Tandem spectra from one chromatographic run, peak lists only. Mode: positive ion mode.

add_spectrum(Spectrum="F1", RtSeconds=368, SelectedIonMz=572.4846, moz=[555.990, 512.069, 554.060, 555.073, 511.116, 510.090, 526.079, 442.106, 472.143, 460.047, 553.108, 537.055, 470.150, 320.132, 514.071, 528.082, 445.033], RelativeIntensity=[100, 58, 35, 25, 14, 12, 6, 5, 5, 5, 4, 4, 4, 4, 3, 3, 2])

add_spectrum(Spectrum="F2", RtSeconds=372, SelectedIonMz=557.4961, moz=[513.027, 540.004, 514.019, 538.001, 495.065, 496.084, 539.042, 497.063, 510.037, 486.066, 481.039, 512.050, 494.088, 515.013, 541.075, 469.104, 521.997, 481.997], RelativeIntensity=[100, 46, 34, 29, 26, 26, 25, 21, 21, 21, 20, 17, 16, 12, 12, 12, 11, 11])

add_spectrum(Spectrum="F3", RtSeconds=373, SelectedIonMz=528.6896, moz=[483.110, 467.134, 485.119, 511.153, 512.138, 468.088, 501.121, 509.133, 484.072, 465.088, 275.073, 486.102, 449.155, 466.170, 509.908, 421.169, 510.139, 481.226], RelativeIntensity=[100, 91, 52, 47, 33, 31, 31, 30, 29, 29, 20, 18, 14, 13, 11, 11, 11, 11])

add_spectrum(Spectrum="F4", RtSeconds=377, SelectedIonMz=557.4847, moz=[513.021, 538.025, 512.089, 514.018, 540.068, 539.067, 470.080, 469.082, 494.052, 496.027, 495.056, 515.085, 541.045, 497.095, 471.107, 486.071, 482.059, 480.058], RelativeIntensity=[100, 74, 65, 54, 51, 29, 29, 26, 26, 24, 23, 21, 20, 18, 17, 16, 15, 12])

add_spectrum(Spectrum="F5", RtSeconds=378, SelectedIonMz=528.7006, moz=[511.112, 485.111, 483.053, 512.203, 509.123, 484.093, 510.074, 465.142, 486.141, 467.207, 511.313, 466.116, 394.051, 277.062, 482.151, 503.152, 471.129, 497.095], RelativeIntensity=[100, 86, 84, 69, 68, 63, 55, 49, 44, 42, 26, 26, 22, 22, 22, 21, 20, 19])

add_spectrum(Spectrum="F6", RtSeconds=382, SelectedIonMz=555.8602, moz=[554.023, 512.028, 511.026, 538.042, 539.039, 494.073, 513.067, 537.031, 480.045, 495.079, 470.099, 510.057, 479.040, 508.063, 469.129, 493.032, 442.087, 484.114], RelativeIntensity=[100, 24, 23, 20, 16, 12, 10, 9, 7, 6, 6, 6, 6, 5, 5, 5, 5, 4])

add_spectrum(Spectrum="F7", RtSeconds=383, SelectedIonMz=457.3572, moz=[439.268, 421.232, 438.194, 440.245, 403.257, 420.199, 437.257, 441.198, 283.067, 333.162, 419.250, 253.119, 323.189, 404.250, 423.249, 297.187, 422.237, 337.263], RelativeIntensity=[100, 65, 51, 36, 29, 25, 19, 15, 14, 13, 13, 13, 12, 12, 11, 10, 10, 10])

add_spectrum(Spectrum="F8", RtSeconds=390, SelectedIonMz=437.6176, moz=[419.214, 420.206, 401.168, 421.178, 325.183, 394.183, 307.175, 321.168, 339.196, 407.208, 402.227, 297.114, 233.166, 215.164, 279.112, 393.242, 229.126, 333.183], RelativeIntensity=[100, 30, 27, 19, 19, 14, 13, 12, 12, 12, 11, 11, 10, 10, 9, 8, 7, 7])

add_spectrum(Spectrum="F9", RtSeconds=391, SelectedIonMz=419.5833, moz=[179.150, 401.212, 279.147, 187.130, 315.120, 343.230, 402.234, 307.087, 404.163, 305.204, 189.128, 321.146, 359.187, 361.153, 233.176, 332.159, 383.205, 373.300], RelativeIntensity=[100, 84, 76, 64, 44, 42, 36, 34, 28, 27, 25, 21, 20, 19, 19, 18, 18, 17])

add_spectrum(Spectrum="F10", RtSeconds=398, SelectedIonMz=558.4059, moz=[515.061, 470.126, 496.146, 516.071, 471.136, 514.098, 541.083, 497.205, 516.504, 517.269, 534.952, 542.013, 521.329, 517.775, 519.722, 513.342, 454.132, 536.871], RelativeIntensity=[100, 63, 39, 32, 29, 19, 17, 12, 10, 8, 7, 6, 6, 6, 5, 5, 5, 5])

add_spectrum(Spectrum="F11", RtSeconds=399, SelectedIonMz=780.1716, moz=[483.169, 527.115, 528.129, 529.127, 484.156, 760.204, 761.209, 763.181, 509.135, 762.157, 510.155, 730.230, 608.550, 549.165, 546.844, 552.917, 511.075, 732.207], RelativeIntensity=[100, 84, 83, 41, 33, 26, 25, 24, 23, 22, 16, 15, 14, 13, 12, 12, 10, 10])

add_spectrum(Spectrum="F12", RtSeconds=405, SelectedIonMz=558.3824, moz=[515.019, 470.110, 496.096, 516.079, 513.993, 471.061, 540.035, 541.026, 535.475, 536.010, 497.121, 519.402, 534.234, 521.655, 524.671, 305.065, 534.976, 536.827], RelativeIntensity=[100, 75, 44, 38, 23, 19, 16, 15, 11, 10, 10, 8, 8, 7, 7, 7, 7, 7])

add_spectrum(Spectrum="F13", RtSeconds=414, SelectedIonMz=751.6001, moz=[733.226, 688.273, 734.228, 732.240, 689.256, 706.260, 731.295, 480.187, 707.250, 715.232, 409.265, 481.210, 427.323, 716.160, 690.239, 705.314, 483.233, 708.198], RelativeIntensity=[100, 64, 45, 45, 44, 37, 34, 21, 17, 15, 14, 13, 13, 12, 11, 9, 7, 7])

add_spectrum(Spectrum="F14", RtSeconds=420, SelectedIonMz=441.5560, moz=[423.201, 405.251, 267.141, 424.269, 229.156, 245.137, 285.183, 307.165, 422.134, 406.262, 209.142, 387.323, 211.097, 283.162, 265.150, 305.163, 207.101, 225.106], RelativeIntensity=[100, 87, 51, 48, 37, 34, 31, 29, 29, 27, 26, 25, 22, 18, 18, 18, 18, 17])

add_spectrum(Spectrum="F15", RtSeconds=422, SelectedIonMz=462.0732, moz=[444.233, 445.215, 196.140, 442.251, 426.244, 443.312], RelativeIntensity=[100, 28, 11, 8, 6, 6])

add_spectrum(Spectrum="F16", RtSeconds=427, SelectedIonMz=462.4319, moz=[444.242, 445.223, 196.141, 426.219, 446.232, 249.163, 408.199, 427.257], RelativeIntensity=[100, 30, 12, 6, 5, 3, 2, 2])

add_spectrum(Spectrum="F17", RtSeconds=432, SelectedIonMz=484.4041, moz=[466.207, 467.211, 468.226, 465.178, 288.107, 425.281, 271.138, 429.080, 448.194, 440.280, 449.127, 427.255, 465.313, 439.375, 289.156, 447.213, 220.105, 234.057], RelativeIntensity=[100, 36, 22, 11, 8, 8, 8, 7, 7, 6, 6, 5, 5, 5, 5, 5, 5, 4])

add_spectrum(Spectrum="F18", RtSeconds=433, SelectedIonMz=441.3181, moz=[423.240, 421.235, 405.287, 422.230, 387.197, 424.262, 267.180, 388.210, 251.102, 406.220, 403.270, 317.143, 395.253, 397.109, 285.186, 335.234, 396.155, 394.296], RelativeIntensity=[100, 67, 60, 59, 56, 51, 23, 22, 18, 17, 13, 13, 13, 13, 12, 11, 11, 11])

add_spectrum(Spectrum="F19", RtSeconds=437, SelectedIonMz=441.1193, moz=[423.230, 421.210, 424.187, 408.224, 422.243, 405.290, 396.142, 403.250, 406.262, 393.234, 281.129, 409.262, 387.327, 404.254, 395.254, 397.126, 411.223, 299.253], RelativeIntensity=[100, 91, 49, 47, 36, 27, 24, 23, 18, 16, 15, 14, 14, 14, 14, 11, 11, 11])

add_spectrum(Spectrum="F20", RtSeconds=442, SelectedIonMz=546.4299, moz=[236.128, 528.303, 510.369, 512.377, 372.191, 529.239, 527.278, 494.276, 511.345, 492.312, 474.129, 530.289, 513.315, 476.170, 457.209, 390.225, 514.252, 451.212], RelativeIntensity=[100, 81, 60, 59, 56, 49, 47, 33, 25, 24, 21, 20, 20, 17, 16, 16, 15, 14])

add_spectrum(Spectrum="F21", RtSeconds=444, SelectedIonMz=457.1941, moz=[439.221, 437.271, 440.224, 421.214, 438.199, 419.251, 422.190, 409.240, 403.206, 315.154, 393.256, 357.182, 285.133, 420.189, 347.189, 299.143, 411.217, 271.141], RelativeIntensity=[100, 56, 53, 39, 39, 21, 16, 12, 10, 9, 9, 9, 9, 8, 8, 8, 7, 7])

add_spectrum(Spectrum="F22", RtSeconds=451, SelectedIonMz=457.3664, moz=[439.214, 440.247, 421.232, 437.278, 255.174, 438.241, 283.169, 297.140, 347.191, 299.169, 381.201, 422.221, 363.232, 375.293, 393.225, 323.159, 441.213, 353.264], RelativeIntensity=[100, 44, 42, 31, 28, 23, 21, 20, 20, 20, 18, 14, 13, 11, 11, 11, 11, 10])

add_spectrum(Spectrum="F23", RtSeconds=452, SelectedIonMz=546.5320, moz=[527.138, 528.238, 488.104, 529.110, 486.109, 489.162, 499.100, 530.222, 476.170, 483.190, 512.296, 475.662, 475.083, 482.183, 513.327, 510.385, 515.193, 470.083], RelativeIntensity=[100, 78, 61, 51, 46, 37, 33, 31, 30, 28, 27, 25, 25, 24, 22, 21, 21, 20])

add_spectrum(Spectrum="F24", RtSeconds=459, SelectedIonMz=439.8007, moz=[423.246, 421.247, 405.264, 387.230, 265.139, 335.177, 422.220, 243.130, 393.266, 283.143, 247.148, 403.241, 317.155, 299.196, 255.167, 369.176, 225.143, 245.121], RelativeIntensity=[100, 98, 77, 61, 51, 45, 41, 41, 28, 28, 27, 23, 22, 22, 16, 15, 15, 14])

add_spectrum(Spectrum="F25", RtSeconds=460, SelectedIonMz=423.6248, moz=[405.229, 406.209, 353.138, 335.146, 265.147, 407.273, 387.215, 393.268, 395.295, 283.146, 404.253, 245.126, 317.193, 229.191, 307.129, 336.153, 289.167, 377.259], RelativeIntensity=[100, 54, 27, 26, 25, 24, 17, 17, 15, 14, 13, 13, 11, 11, 11, 11, 10, 10])

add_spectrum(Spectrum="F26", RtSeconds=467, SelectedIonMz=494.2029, moz=[478.271, 475.253, 433.183, 452.006, 451.014, 477.124, 476.183, 431.212, 460.253, 464.937, 458.239, 243.131, 436.154, 292.979, 457.205, 432.894, 244.115, 432.321], RelativeIntensity=[100, 73, 72, 72, 64, 41, 41, 38, 38, 34, 32, 27, 26, 25, 25, 22, 19, 18])

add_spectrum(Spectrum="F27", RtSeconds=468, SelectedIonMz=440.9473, moz=[421.253, 423.259, 422.203, 424.234, 405.214, 403.256, 369.185, 406.231, 283.168, 227.169, 351.119, 393.199, 279.120, 391.205, 281.212, 341.179, 411.264, 337.178], RelativeIntensity=[100, 61, 33, 29, 24, 15, 11, 10, 10, 9, 9, 9, 9, 8, 8, 7, 6, 6])

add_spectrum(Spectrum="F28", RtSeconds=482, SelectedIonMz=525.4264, moz=[481.163, 507.107, 482.142, 508.102, 483.159, 274.055, 509.111, 463.066, 229.039], RelativeIntensity=[100, 58, 31, 19, 7, 5, 3, 2, 2])

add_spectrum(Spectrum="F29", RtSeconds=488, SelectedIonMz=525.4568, moz=[481.133, 507.102, 482.155, 508.073, 509.137, 506.159, 483.144, 377.260, 228.999, 489.138, 275.089, 495.192, 376.157, 480.112, 257.139, 290.991, 463.209, 505.483], RelativeIntensity=[100, 58, 29, 27, 10, 9, 8, 5, 5, 5, 4, 4, 4, 4, 3, 3, 3, 3])

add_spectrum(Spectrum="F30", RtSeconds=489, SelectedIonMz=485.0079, moz=[466.219, 468.227, 467.223, 253.086, 233.093, 448.169, 450.268, 396.189, 236.069, 465.229, 273.214, 469.229, 235.099, 271.071, 423.294, 208.052, 234.056, 422.294], RelativeIntensity=[100, 64, 35, 11, 11, 10, 8, 6, 6, 6, 5, 4, 4, 4, 3, 3, 3, 3])

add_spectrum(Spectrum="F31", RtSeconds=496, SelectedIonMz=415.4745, moz=[119.125, 295.076, 133.125, 120.158, 277.081, 397.120, 396.234, 398.133, 246.981, 127.019, 259.012, 296.067, 342.132, 279.151, 259.956, 343.092], RelativeIntensity=[100, 37, 13, 12, 11, 11, 10, 8, 7, 7, 4, 4, 3, 3, 2, 2])

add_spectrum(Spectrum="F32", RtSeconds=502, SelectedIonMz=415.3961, moz=[119.149, 295.049, 397.147, 133.071, 120.122, 396.169, 277.030, 127.076, 279.034, 296.077, 398.258, 246.986, 151.089, 380.221, 259.060, 115.127, 379.262, 251.114], RelativeIntensity=[100, 36, 23, 17, 11, 10, 9, 9, 8, 6, 6, 4, 4, 4, 4, 3, 3, 2])

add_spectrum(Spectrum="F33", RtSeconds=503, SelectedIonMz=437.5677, moz=[303.083, 419.189, 391.213, 243.159, 421.177, 418.273, 420.179, 273.142, 401.176, 349.160, 304.099, 409.216, 281.041, 321.132, 333.096, 351.151, 376.869, 408.096], RelativeIntensity=[100, 26, 23, 12, 11, 10, 10, 9, 9, 9, 8, 6, 5, 5, 5, 5, 4, 4])

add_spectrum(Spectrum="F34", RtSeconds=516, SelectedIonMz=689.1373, moz=[410.141, 356.200, 301.176, 411.149, 430.164, 302.161, 357.207, 671.258], RelativeIntensity=[100, 29, 27, 19, 5, 5, 3, 3])

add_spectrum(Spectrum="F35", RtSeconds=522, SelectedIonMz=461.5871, moz=[443.283, 444.297, 425.256, 207.099, 426.318, 285.169, 283.111, 189.020, 301.192, 445.237, 299.149, 407.315, 383.241, 427.329], RelativeIntensity=[100, 28, 23, 9, 8, 6, 4, 4, 4, 3, 3, 3, 3, 2])

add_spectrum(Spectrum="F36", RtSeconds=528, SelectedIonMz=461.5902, moz=[443.301, 444.269, 425.277, 426.293, 442.321, 445.278, 408.288, 207.110, 383.318, 285.196, 283.253, 189.106, 299.201, 214.077, 427.232, 354.141, 231.246, 407.275], RelativeIntensity=[100, 62, 33, 18, 16, 13, 9, 7, 6, 5, 4, 4, 4, 4, 3, 3, 3, 2])

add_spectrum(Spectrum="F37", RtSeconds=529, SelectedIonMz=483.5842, moz=[466.243, 465.263, 467.183, 464.202, 271.118, 448.195, 289.142, 251.124, 462.059, 406.253, 460.076, 446.168, 346.225, 463.667, 449.129, 461.699], RelativeIntensity=[100, 49, 26, 20, 9, 7, 5, 4, 3, 3, 3, 2, 2, 2, 2, 2])

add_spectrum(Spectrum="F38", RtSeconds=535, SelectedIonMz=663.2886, moz=[343.148, 299.165, 344.141, 300.224], RelativeIntensity=[100, 16, 15, 3])

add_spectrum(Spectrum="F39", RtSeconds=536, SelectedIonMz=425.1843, moz=[407.244, 269.199, 211.115, 408.203, 283.191, 337.182, 405.252, 270.157, 389.285, 225.096, 406.138, 281.111, 265.155, 409.259, 261.120, 251.158, 239.161, 267.193], RelativeIntensity=[100, 99, 61, 59, 33, 30, 26, 23, 18, 17, 15, 15, 13, 12, 12, 12, 11, 11])

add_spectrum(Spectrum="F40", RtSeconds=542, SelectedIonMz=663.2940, moz=[343.163, 344.141, 299.178, 300.170], RelativeIntensity=[100, 17, 12, 2])

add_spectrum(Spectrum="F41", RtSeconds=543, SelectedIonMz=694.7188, moz=[650.207, 607.236, 651.204, 392.108, 330.102, 606.264, 632.267, 393.092, 676.176, 588.169, 652.196, 331.089, 589.192, 677.225, 675.307, 332.113, 649.253, 625.984], RelativeIntensity=[100, 85, 74, 43, 41, 34, 23, 22, 19, 17, 14, 12, 12, 12, 12, 12, 11, 10])

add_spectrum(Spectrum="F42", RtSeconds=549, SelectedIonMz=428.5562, moz=[410.249, 356.210, 411.239, 392.280, 357.203, 214.104, 338.212, 215.207, 412.243, 393.232], RelativeIntensity=[100, 40, 27, 12, 8, 8, 5, 4, 4, 3])

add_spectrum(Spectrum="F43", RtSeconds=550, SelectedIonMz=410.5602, moz=[392.214, 393.220, 214.091, 215.208, 170.107, 199.122, 224.057, 394.246, 223.093, 212.173, 265.208, 382.269, 324.105, 351.220], RelativeIntensity=[100, 28, 23, 12, 7, 6, 6, 5, 4, 4, 3, 3, 2, 2])

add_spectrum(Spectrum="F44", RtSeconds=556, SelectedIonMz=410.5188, moz=[392.223, 393.221, 214.062, 215.134, 391.296, 199.189, 283.144, 170.171, 265.176, 223.165, 224.093, 211.141, 339.243, 197.146, 374.209, 336.177, 353.187, 295.186], RelativeIntensity=[100, 21, 20, 12, 12, 8, 6, 5, 5, 4, 3, 3, 3, 3, 2, 2, 2, 2])

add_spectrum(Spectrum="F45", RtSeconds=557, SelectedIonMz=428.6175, moz=[410.235, 356.212, 411.241, 392.249, 409.274, 384.242, 357.209, 391.367, 215.194, 393.340, 214.102, 338.202, 339.181, 412.214, 171.177, 325.161, 383.290, 385.262], RelativeIntensity=[100, 44, 25, 20, 19, 16, 13, 6, 6, 5, 5, 5, 4, 4, 4, 3, 3, 3])

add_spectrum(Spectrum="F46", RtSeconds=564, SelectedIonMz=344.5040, moz=[299.135, 300.231, 326.304, 282.227, 265.297, 298.292, 327.214, 334.682, 211.084, 325.222, 301.060, 135.116, 298.770, 283.305, 215.084, 297.228, 201.111], RelativeIntensity=[100, 38, 15, 5, 5, 4, 4, 3, 3, 3, 3, 3, 2, 2, 2, 2, 2])

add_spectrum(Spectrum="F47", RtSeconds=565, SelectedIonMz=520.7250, moz=[507.016, 502.309, 503.291, 507.995, 184.073, 367.202, 504.159, 479.095, 463.002, 505.001, 501.192, 480.212, 465.102, 464.042, 385.196, 491.943, 488.991, 484.502], RelativeIntensity=[100, 74, 31, 28, 18, 9, 9, 7, 7, 6, 4, 4, 4, 3, 2, 2, 2, 2])

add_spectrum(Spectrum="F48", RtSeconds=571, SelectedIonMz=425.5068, moz=[229.150, 407.232, 171.135, 408.247, 169.131, 267.160, 230.178, 227.116, 337.200, 244.138, 409.323, 285.179, 245.150, 211.128, 209.109, 389.307, 187.118, 319.135], RelativeIntensity=[100, 66, 35, 24, 20, 19, 16, 16, 15, 10, 9, 9, 9, 8, 8, 7, 7, 6])

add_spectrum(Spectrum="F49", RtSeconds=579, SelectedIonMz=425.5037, moz=[389.254, 407.255, 390.236, 319.205, 408.250, 211.091, 267.163, 406.277, 225.117, 184.189, 277.161, 229.117, 249.121, 371.215, 305.196, 263.126, 265.155, 405.236], RelativeIntensity=[100, 30, 26, 24, 23, 19, 17, 11, 9, 9, 8, 8, 8, 7, 7, 7, 6, 6])

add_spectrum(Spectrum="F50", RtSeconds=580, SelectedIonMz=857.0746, moz=[440.217, 438.261, 439.279, 441.193, 422.211, 442.216, 837.413, 428.241, 836.330, 838.494, 839.293, 423.210, 452.171, 838.171, 429.211], RelativeIntensity=[100, 49, 27, 16, 16, 8, 6, 5, 5, 5, 4, 3, 3, 3, 2])

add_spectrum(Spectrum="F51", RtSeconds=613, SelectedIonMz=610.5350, moz=[498.350, 499.324, 480.361, 481.333, 500.359], RelativeIntensity=[100, 30, 12, 5, 3])

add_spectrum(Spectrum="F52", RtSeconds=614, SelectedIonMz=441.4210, moz=[423.238, 424.243, 325.164, 395.249, 422.276, 283.183, 405.249, 255.154, 377.297, 247.095, 393.230, 353.166, 299.183, 326.198, 229.191, 335.158, 285.142, 408.204], RelativeIntensity=[100, 47, 46, 27, 26, 26, 25, 23, 21, 20, 17, 15, 15, 14, 14, 12, 12, 12])

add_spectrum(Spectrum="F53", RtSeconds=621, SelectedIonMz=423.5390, moz=[283.132, 265.141, 244.160, 225.152, 255.139, 173.132, 266.138, 245.125, 197.135, 284.133, 237.135, 406.396, 247.155, 187.138, 407.259, 226.160, 213.078, 256.160], RelativeIntensity=[100, 92, 63, 45, 41, 23, 21, 18, 18, 17, 10, 10, 10, 10, 9, 9, 8, 8])

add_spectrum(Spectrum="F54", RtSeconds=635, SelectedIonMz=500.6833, moz=[482.384, 483.354, 485.259, 236.161, 484.390, 481.419, 359.172], RelativeIntensity=[100, 34, 28, 9, 7, 4, 3])

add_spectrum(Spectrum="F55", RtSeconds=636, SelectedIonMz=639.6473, moz=[622.261, 553.258, 513.182, 375.229, 620.326, 287.104, 621.237, 623.224, 554.241, 527.214, 596.243, 391.197, 419.320, 514.172, 376.226, 347.115, 382.210, 370.304], RelativeIntensity=[100, 97, 95, 76, 74, 72, 58, 52, 48, 43, 38, 37, 35, 33, 31, 26, 22, 18])

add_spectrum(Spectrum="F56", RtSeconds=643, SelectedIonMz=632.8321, moz=[614.392, 615.208, 616.173, 613.282, 617.289, 488.252, 306.193, 520.296, 544.128, 596.365, 545.435, 481.110, 543.214, 257.189, 532.077, 597.146, 322.316, 337.273], RelativeIntensity=[100, 89, 80, 60, 52, 43, 33, 31, 27, 26, 23, 22, 19, 18, 18, 17, 15, 15])

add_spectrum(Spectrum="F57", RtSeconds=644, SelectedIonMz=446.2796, moz=[428.252, 410.264, 356.207, 429.249, 357.223, 372.317, 214.078, 411.231, 400.259, 215.187, 233.173, 338.238, 392.278, 426.314, 373.418, 374.219, 427.264, 412.392], RelativeIntensity=[100, 65, 62, 27, 19, 18, 17, 16, 14, 10, 8, 7, 6, 5, 5, 5, 4, 3])

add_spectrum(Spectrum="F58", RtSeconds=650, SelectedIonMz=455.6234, moz=[343.173, 344.112, 299.167, 300.200, 345.204], RelativeIntensity=[100, 21, 17, 4, 3])

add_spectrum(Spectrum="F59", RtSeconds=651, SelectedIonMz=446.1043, moz=[374.219, 428.253, 372.376, 356.218, 426.264, 410.227, 375.193, 338.255, 429.283, 411.248, 357.254, 373.372, 214.074, 427.317, 400.168, 412.361, 339.210, 392.163], RelativeIntensity=[100, 73, 64, 63, 32, 28, 23, 17, 13, 12, 11, 10, 8, 8, 7, 5, 5, 4])

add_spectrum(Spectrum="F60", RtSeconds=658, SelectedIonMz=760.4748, moz=[743.481, 740.510, 742.354, 725.531, 741.569, 355.310, 426.254, 357.212, 484.234, 758.412, 707.525, 688.286, 300.352, 699.453, 487.294, 575.484, 724.559, 483.177], RelativeIntensity=[100, 49, 34, 32, 29, 16, 16, 11, 8, 8, 7, 7, 7, 7, 7, 6, 6, 6])

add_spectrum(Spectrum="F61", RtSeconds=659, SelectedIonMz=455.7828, moz=[343.175, 344.161, 299.177, 300.199], RelativeIntensity=[100, 21, 14, 3])

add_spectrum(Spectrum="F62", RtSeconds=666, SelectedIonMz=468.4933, moz=[450.229, 208.105, 207.080, 451.229, 398.176, 297.124, 396.160, 368.380, 298.164, 440.257, 449.272, 452.285, 150.998, 399.150, 425.229, 283.081, 209.061, 432.116], RelativeIntensity=[100, 70, 64, 42, 39, 26, 22, 16, 13, 11, 10, 9, 8, 8, 8, 8, 8, 7])

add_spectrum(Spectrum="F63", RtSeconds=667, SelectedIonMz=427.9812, moz=[325.148, 410.245, 168.125, 392.238, 326.159, 411.221, 382.288, 384.197, 356.199, 409.276, 243.209, 408.280, 261.143, 194.120, 196.057, 393.207, 152.130, 366.173], RelativeIntensity=[100, 78, 30, 27, 24, 18, 15, 14, 13, 13, 13, 11, 11, 9, 8, 7, 6, 6])

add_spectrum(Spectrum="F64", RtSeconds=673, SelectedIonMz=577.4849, moz=[325.162, 256.077, 299.158, 343.054, 326.171, 559.201, 257.042, 506.167, 505.135, 507.150, 300.126, 275.108, 371.089, 344.090, 508.160, 227.074, 327.164, 239.009], RelativeIntensity=[100, 44, 32, 18, 18, 16, 15, 12, 10, 8, 7, 6, 6, 6, 5, 5, 4, 4])

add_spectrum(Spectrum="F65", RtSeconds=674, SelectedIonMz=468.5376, moz=[208.082, 398.171, 450.256, 207.081, 396.160, 297.077, 451.354, 422.333, 135.049, 424.201, 312.383, 301.152, 382.197, 298.104, 399.115, 369.120, 151.055, 381.149], RelativeIntensity=[100, 98, 85, 72, 53, 48, 23, 14, 14, 12, 10, 9, 9, 9, 9, 8, 8, 8])

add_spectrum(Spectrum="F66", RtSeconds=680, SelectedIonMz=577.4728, moz=[325.135, 256.036, 299.137, 343.033, 559.191, 326.121, 257.032, 506.110, 507.052, 560.361, 358.093, 300.132, 467.230, 371.027, 505.123, 343.958, 397.202, 561.199], RelativeIntensity=[100, 52, 31, 27, 19, 18, 11, 9, 6, 6, 5, 5, 5, 4, 4, 4, 4, 4])

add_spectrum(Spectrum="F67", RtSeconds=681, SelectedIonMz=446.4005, moz=[428.229, 429.205, 261.134, 427.316, 410.284, 400.224, 243.157, 161.169, 262.164, 411.230, 374.171, 186.144, 399.178, 401.250, 409.296], RelativeIntensity=[100, 26, 14, 11, 9, 7, 6, 5, 4, 3, 2, 2, 2, 2, 2])

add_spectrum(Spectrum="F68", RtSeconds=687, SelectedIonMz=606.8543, moz=[330.284, 294.261, 588.432, 312.307, 331.268, 589.422, 300.282, 313.218, 348.178, 295.167, 263.178, 339.178, 547.928, 515.490, 301.302, 268.241, 330.939, 318.217], RelativeIntensity=[100, 31, 28, 21, 11, 8, 7, 6, 5, 5, 4, 4, 4, 4, 4, 4, 3, 3])

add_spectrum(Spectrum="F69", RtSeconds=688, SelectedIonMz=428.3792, moz=[410.241, 168.101, 261.128, 411.215, 392.255, 194.109, 161.176, 382.238, 393.230, 196.137, 169.087, 356.189, 126.114, 314.195, 189.174, 338.257, 152.082, 412.305], RelativeIntensity=[100, 62, 26, 24, 21, 17, 15, 12, 10, 6, 6, 6, 6, 5, 5, 5, 5, 4])

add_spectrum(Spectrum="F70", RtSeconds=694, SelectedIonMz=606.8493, moz=[330.281, 312.275, 588.442, 294.288, 565.223, 568.427, 331.261, 348.253, 589.511, 587.364, 591.131, 569.362, 586.282, 377.300, 372.302, 295.271, 313.244, 282.271], RelativeIntensity=[100, 48, 44, 31, 25, 20, 18, 15, 14, 12, 12, 12, 10, 9, 8, 8, 8, 6])

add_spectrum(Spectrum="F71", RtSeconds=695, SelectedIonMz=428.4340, moz=[410.249, 168.129, 194.133, 411.246, 392.230, 382.265, 261.153, 356.196, 161.178, 196.118, 169.120, 409.248, 195.103, 189.144, 314.193, 383.254, 393.218, 262.066], RelativeIntensity=[100, 75, 38, 28, 25, 22, 16, 11, 10, 9, 6, 5, 5, 5, 5, 4, 4, 4])

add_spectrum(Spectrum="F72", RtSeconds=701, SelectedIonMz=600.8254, moz=[582.445, 306.307, 564.458, 583.398, 565.450, 552.484, 288.275, 324.302, 584.431, 307.245, 553.448, 276.294, 566.493, 261.169, 290.301, 278.241, 546.489, 308.262], RelativeIntensity=[100, 52, 47, 43, 17, 13, 12, 12, 7, 7, 6, 5, 5, 3, 3, 3, 3, 3])

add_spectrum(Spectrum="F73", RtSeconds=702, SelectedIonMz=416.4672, moz=[398.253, 399.217, 380.255, 344.207, 400.267, 381.314, 200.112], RelativeIntensity=[100, 30, 10, 4, 3, 3, 3])

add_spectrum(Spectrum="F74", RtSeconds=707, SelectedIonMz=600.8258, moz=[582.445, 564.437, 583.469, 306.294, 565.468, 324.299, 552.414, 288.279, 584.457, 307.220, 261.197, 289.226, 546.406, 276.311, 305.154, 553.396, 257.142, 554.454], RelativeIntensity=[100, 42, 40, 37, 17, 12, 12, 9, 8, 5, 5, 5, 4, 3, 3, 3, 3, 2])

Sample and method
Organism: Fungi
MS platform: amaZon X
Preparation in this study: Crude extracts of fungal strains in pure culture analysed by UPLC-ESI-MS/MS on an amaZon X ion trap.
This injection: setting: root endosphere isolate; method: UPLC-ESI-MS/MS, amaZon X; material: crude extract of pure fungal culture
Dataset: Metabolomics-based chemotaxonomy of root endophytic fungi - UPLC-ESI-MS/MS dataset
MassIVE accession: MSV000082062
